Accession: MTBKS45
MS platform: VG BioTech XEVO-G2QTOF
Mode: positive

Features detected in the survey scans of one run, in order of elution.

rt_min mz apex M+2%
13.16 408.788 5.5e2 -
13.16 281.383 3.6e2 -
13.16 137.964 3.3e2 -
13.17 236.940 3.4e2 -
13.17 90.509 3.6e2 -
13.17 241.884 7.4e2 -
13.18 107.950 3.4e2 -
13.18 276.897 6.9e2 -
13.18 304.893 4.8e2 -
13.19 187.958 7.9e2 -
13.19 262.857 5.6e2 -
13.19 111.985 5.2e2 -
13.19 126.972 6.0e2 -
13.19 408.791 5.6e2 -
13.19 275.890 6.6e2 -
13.20 139.989 3.7e2 -
13.20 471.801 3.6e2 -
13.20 246.861 4.8e2 -
13.20 126.975 4.0e2 -
13.20 111.967 4.2e2 -
13.21 263.864 4.6e2 -
13.21 137.965 3.3e2 -
13.21 182.961 8.1e2 -
13.21 263.866 4.3e2 -
13.22 276.897 4.4e2 -
13.22 155.969 3.5e2 -
13.22 89.939 3.5e2 -
13.23 111.970 4.9e2 -
13.23 275.893 4.7e2 -
13.24 199.988 5.9e2 -
13.24 140.994 3.4e2 -
13.24 131.969 4.4e2 -
13.24 276.897 3.9e2 -
13.25 155.003 3.7e2 -
13.25 241.883 6.0e2 -
13.26 158.003 3.9e2 -
13.26 184.964 3.7e2 -
13.26 137.988 6.8e2 -
13.26 183.986 3.3e2 -
13.27 187.956 5.0e2 -
13.27 145.957 3.5e2 -
13.27 169.979 7.1e2 -
13.27 131.968 3.9e2 -
13.27 126.973 3.9e2 -
13.27 182.962 7.0e2 -
13.27 241.887 4.8e2 -
13.28 154.989 7.7e2 -
13.28 184.985 5.8e2 -
13.28 169.974 5.6e2 -
13.28 275.888 3.6e2 -
13.29 235.871 3.5e2 -
13.29 158.004 4.3e2 -
13.29 112.019 4.7e2 -
13.30 187.962 3.9e2 -
13.30 184.988 5.4e2 -
13.30 199.986 4.8e2 -
13.30 112.957 4.2e2 -
13.30 90.507 3.6e2 -
13.31 128.971 4.0e2 -
13.31 114.971 6.2e2 -
13.31 187.960 4.9e2 -
13.32 112.956 4.4e2 -
13.32 263.868 4.9e2 -
13.33 241.885 5.1e2 -
13.33 408.788 3.7e2 -
13.33 262.864 4.6e2 -
13.33 114.964 3.8e2 -
13.34 114.974 4.7e2 -
13.34 137.988 4.1e2 -
13.35 184.961 4.6e2 -
13.35 262.858 5.3e2 -
13.37 159.963 7.9e2 -
13.37 303.879 4.0e2 -
13.37 145.954 4.2e2 -
13.37 114.968 4.6e2 -
13.37 159.972 5.6e2 -
13.37 263.866 3.8e2 -
13.37 128.972 3.6e2 -
13.38 235.871 4.1e2 -
13.38 161.971 3.5e2 -
13.38 182.963 5.3e2 -
13.38 111.985 3.9e2 -
13.39 169.977 4.7e2 -
13.39 184.961 4.0e2 -
13.39 187.958 3.6e2 -
13.39 118.944 8.2e2 -
13.40 241.883 5.1e2 -
13.41 154.989 4.6e2 -
13.41 241.887 4.2e2 -
13.41 171.151 3.4e2 -
13.41 187.962 3.9e2 -
13.41 98.514 3.6e2 -
13.42 184.986 6.3e2 -
13.42 154.992 4.3e2 -
13.42 98.512 3.7e2 -
13.43 142.960 7.2e2 -
13.43 159.964 6.5e2 -
13.43 182.966 5.3e2 -
13.43 263.864 4.9e2 -
13.43 112.019 4.2e2 -
13.44 262.855 4.1e2 -
13.45 145.953 3.8e2 -
13.46 258.886 6.6e2 -
13.46 263.865 3.6e2 -
13.47 154.966 4.2e2 -
13.48 184.986 5.5e2 -
13.48 241.882 3.7e2 -
13.48 262.854 3.4e2 -
13.49 114.971 4.5e2 -
13.49 187.958 3.5e2 -
13.50 110.020 5.3e2 -
13.50 111.019 3.6e2 -
13.50 187.961 3.9e2 -
13.52 263.868 3.3e2 -
13.52 258.885 5.5e2 -
13.52 89.941 3.5e2 -
13.52 182.966 3.6e2 -
13.53 184.986 4.7e2 -
13.53 303.885 4.1e2 -
13.53 159.969 8.2e2 -
13.53 114.968 4.3e2 -
13.53 241.887 3.7e2 -
13.54 262.859 3.5e2 -
13.54 158.003 3.4e2 -
13.54 145.951 3.4e2 -
13.54 184.987 5.3e2 -
13.54 107.951 8.0e2 -
13.55 303.882 3.9e2 -
13.55 184.985 4.9e2 -
13.55 154.970 4.3e2 -
13.55 263.861 3.7e2 -
13.56 146.937 6.2e2 -
13.57 133.951 3.7e2 -
13.57 184.987 5.2e2 -
13.57 145.955 5.3e2 -
13.57 89.506 3.6e2 -
13.58 187.962 4.8e2 -
13.58 263.866 3.8e2 -
13.59 258.887 3.3e2 -
13.59 184.984 4.2e2 -
13.60 100.933 3.3e2 -
13.60 241.884 5.1e2 -
13.61 156.967 5.2e2 -
13.61 258.887 3.8e2 -
13.62 142.964 6.3e2 -
13.62 263.864 4.1e2 -
13.62 303.882 3.6e2 -
13.62 159.963 6.1e2 -
13.62 171.150 3.5e2 -
13.62 140.997 3.5e2 -
13.63 184.987 6.1e2 -
13.63 182.964 3.7e2 -
13.63 114.972 3.8e2 -
13.64 142.962 7.1e2 -
13.65 161.970 4.1e2 -
13.66 184.987 4.2e2 -
13.67 146.939 5.5e2 -
13.67 136.954 4.8e2 -
13.68 241.885 3.5e2 -
13.68 235.873 3.7e2 -
13.69 142.958 4.0e2 -
13.69 145.955 6.3e2 -
13.70 136.954 4.2e2 -
13.70 146.942 5.2e2 -
13.70 258.886 4.4e2 -
13.73 97.972 5.3e2 -
13.73 161.973 3.3e2 -
13.74 114.972 4.0e2 -
13.74 142.964 4.6e2 -
13.74 182.961 3.5e2 -
13.74 187.960 4.2e2 -
13.77 142.961 5.0e2 -
13.77 184.985 4.0e2 -
13.77 263.866 3.5e2 -
13.78 156.969 3.7e2 -
13.78 136.954 3.4e2 -
13.80 184.987 4.2e2 -
13.81 145.954 4.5e2 -
13.82 182.963 3.5e2 -
13.82 159.962 5.0e2 -
13.82 136.949 3.8e2 -
13.83 142.965 4.2e2 -
13.84 146.936 5.6e2 -
13.84 136.954 3.5e2 -
13.85 142.961 5.2e2 -
13.86 107.951 6.9e2 -
13.89 136.952 4.3e2 -
13.90 156.967 3.7e2 -
13.91 139.961 4.2e2 -
13.92 136.953 3.5e2 -
13.92 146.939 4.6e2 -
13.94 139.967 3.5e2 -
13.94 136.957 3.4e2 -
13.94 114.971 3.7e2 -
13.96 142.962 6.5e2 -
13.96 156.965 3.8e2 -
13.96 159.966 6.7e2 -
13.96 107.951 6.2e2 -
13.97 182.986 5.5e2 -
13.97 145.952 3.5e2 -
13.97 161.969 4.5e2 -
13.97 263.863 3.5e2 -
13.98 184.986 3.6e2 -
13.98 97.969 6.2e2 -
13.98 159.969 7.3e2 -
13.99 145.955 4.6e2 -
13.99 143.964 4.0e2 -
14.00 184.988 3.4e2 -
14.04 107.951 7.4e2 -
14.04 136.951 3.3e2 -
14.06 154.967 4.0e2 -
14.08 145.927 7.2e2 -
14.08 136.951 3.3e2 -
14.09 146.934 3.5e2 -
14.10 142.962 5.0e2 -
14.11 96.960 4.9e2 -
14.11 145.957 3.5e2 -
14.12 145.954 4.3e2 -
14.13 97.970 4.9e2 -
14.15 136.953 3.6e2 -
14.15 145.956 5.3e2 -
14.15 161.970 4.3e2 -
14.17 156.966 4.8e2 -
14.18 145.954 3.4e2 -
14.19 182.985 5.5e2 -
14.19 107.954 4.5e2 -
14.19 161.974 3.5e2 -
14.19 136.949 4.3e2 -
14.20 97.972 3.7e2 -
14.20 159.968 7.7e2 -
14.20 97.969 4.9e2 -
14.21 146.938 5.1e2 -
14.22 142.962 5.0e2 -
14.24 145.956 3.6e2 -
14.24 117.927 4.0e2 -
14.24 184.987 5.1e2 -
14.25 96.964 4.8e2 -
14.25 161.970 3.5e2 -
14.27 146.937 3.7e2 -
14.28 184.986 4.5e2 -
14.33 146.938 5.9e2 -
14.33 184.988 4.3e2 -
14.34 182.987 4.7e2 -
14.34 161.971 4.5e2 -
14.35 136.952 5.3e2 -
14.35 156.965 3.8e2 -
14.36 96.962 5.4e2 -
14.36 159.970 5.3e2 -
14.37 182.984 3.3e2 -
14.38 142.963 4.8e2 -
14.38 184.987 3.7e2 -
14.39 161.971 4.0e2 -
14.40 145.955 3.4e2 -
14.42 136.955 3.7e2 -
14.42 161.972 3.3e2 -
14.44 182.985 4.4e2 -
14.44 159.968 7.0e2 -
14.44 107.953 4.2e2 -
14.46 142.962 4.8e2 -
14.46 97.970 4.7e2 -
14.46 117.934 5.7e2 -
14.47 161.970 3.4e2 -
14.48 107.951 3.6e2 -
14.48 182.988 4.3e2 -
14.49 182.985 3.8e2 -
14.50 159.968 5.7e2 -
14.50 279.094 3.4e2 -
14.51 159.971 4.8e2 -
14.51 107.952 3.7e2 -
14.51 142.960 4.9e2 -
14.53 184.986 4.3e2 -
14.56 142.962 5.3e2 -
14.58 159.971 5.9e2 -
14.58 161.972 3.4e2 -
14.59 145.931 7.3e2 -
14.60 184.984 3.3e2 -
14.62 241.882 3.6e2 -
14.63 142.962 6.0e2 -
14.64 182.986 5.3e2 -
14.66 96.962 5.8e2 -
14.70 145.955 4.3e2 -
14.70 241.886 3.4e2 -
14.70 182.983 3.4e2 -
14.71 171.149 4.0e2 -
14.71 139.963 7.0e2 -
14.73 139.965 3.9e2 -
14.73 142.964 3.7e2 -
14.75 145.957 3.4e2 -
14.75 161.970 3.6e2 -
14.75 159.969 7.7e2 -
14.76 171.149 3.6e2 -
14.76 107.951 3.7e2 -
14.77 145.956 3.9e2 -
14.81 241.886 3.5e2 -
14.82 159.969 7.1e2 -
14.84 156.966 3.6e2 -
14.88 182.986 5.5e2 -
14.88 161.967 3.3e2 -
14.90 142.962 5.5e2 -
14.91 159.971 7.2e2 -
14.92 182.987 4.1e2 -
14.93 145.932 5.7e2 -
14.94 159.973 3.6e2 -
14.95 159.969 5.8e2 -
14.96 241.884 3.5e2 -
